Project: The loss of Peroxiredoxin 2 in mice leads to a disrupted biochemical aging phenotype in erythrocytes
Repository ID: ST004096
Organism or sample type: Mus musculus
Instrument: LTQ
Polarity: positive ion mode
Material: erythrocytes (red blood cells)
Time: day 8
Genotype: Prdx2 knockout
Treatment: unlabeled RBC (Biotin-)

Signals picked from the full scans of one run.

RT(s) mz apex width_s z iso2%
166 487.2 1.3e4 1 - -
166 259.1 1.2e4 9 - -
167 299.1 1.8e4 6 - -
167 410.7 1.8e4 2 - -
167 328.0 1.2e4 3 - -
167 411.7 1.9e4 5 - -
167 426.0 1.1e4 5 - -
167 430.3 6.1e4 2 1 8
168 188.0 3.7e4 9 - -
168 172.2 2.8e4 12 - -
168 329.6 2.5e4 7 - -
168 252.0 1.4e4 2 - -
168 257.1 1.4e4 4 - -
169 209.9 3.8e4 12 - -
169 160.1 2.2e4 18 - -
169 176.0 2.1e4 11 - -
169 233.3 2.0e4 7 - -
169 270.1 1.7e4 2 - -
169 340.2 6.2e4 2 1 -
169 339.1 2.9e4 3 - -
169 500.1 1.9e4 3 1 30
169 560.2 1.5e4 2 - -
169 318.2 1.2e4 3 - -
170 193.2 2.0e4 9 - -
170 341.1 1.5e4 3 - -
170 410.2 1.3e4 3 - -
170 241.1 1.2e4 11 - -
170 125.1 1.5e4 11 - -
170 388.2 7.4e4 3 1 15
170 409.3 1.4e4 8 - -
171 394.4 4.7e4 3 - -
171 149.0 5.0e4 48 - -
171 191.1 2.4e4 11 - -
171 407.3 2.0e4 2 - -
171 385.2 1.3e4 3 - -
171 243.1 1.3e4 9 - -
172 230.0 2.0e4 3 - -
172 416.1 1.8e4 2 - -
172 121.1 4.4e4 11 - -
173 211.0 3.3e4 3 - -
173 312.2 1.2e4 3 - -
174 380.9 1.4e4 5 - -
174 278.2 1.3e4 5 - -
176 348.1 1.5e4 2 - -
176 394.4 4.1e4 5 - -
176 329.9 2.7e4 10 - -
176 487.2 3.5e4 3 - -
177 411.7 4.1e4 8 1 -
177 638.5 3.7e4 2 - -
177 268.0 3.0e4 3 - -
177 303.0 2.5e4 2 - -
177 304.0 2.4e4 5 - -
177 372.3 1.9e4 3 - -
177 349.8 1.7e4 2 - -
177 431.8 1.6e4 2 1 -
177 275.0 1.5e4 3 - -
177 303.7 3.4e4 3 - -
177 639.7 2.8e4 3 1 13
177 266.0 2.4e4 2 - -
177 305.7 2.0e4 2 - -
177 413.8 1.7e4 3 - -
177 351.9 1.6e4 2 - -
177 587.8 1.4e4 2 - -
177 377.0 1.2e4 3 - -
178 487.9 5.2e4 2 - -
178 637.5 4.2e4 2 - -
178 132.2 2.3e4 28 - -
178 318.0 1.6e4 3 - -
178 275.9 1.4e4 2 - -
178 376.6 1.2e4 3 - -
178 346.0 1.2e4 3 - -
178 374.8 2.3e4 4 1 -
178 408.8 1.7e4 4 - -
178 144.2 1.5e4 24 - -
178 410.7 2.7e4 13 - -
178 401.4 1.3e4 7 - -
179 215.1 2.5e4 14 - -
179 432.2 8.1e4 2 1 -
179 142.1 7.7e4 2 - -
179 214.0 7.5e4 2 - -
179 219.1 3.4e4 2 - -
179 329.5 2.5e4 4 - -
179 216.1 2.3e4 11 - -
180 213.0 4.3e4 3 - -
180 312.9 2.6e4 3 - -
180 143.1 2.6e4 13 - -
180 451.3 1.3e4 2 1 -
180 312.1 1.1e4 3 - -
181 206.1 3.2e4 36 - -
181 460.2 1.5e4 2 - -
181 259.2 1.2e4 9 - -
181 101.3 2.3e4 4 - -
181 280.1 2.2e4 3 - -
181 359.2 1.6e4 2 - -
181 336.7 1.5e4 8 - -
182 411.3 3.7e4 6 - -
182 360.2 1.7e4 2 1 -
182 154.1 1.4e4 12 - -
182 121.1 3.9e4 12 - -
183 126.2 1.8e4 4 - -
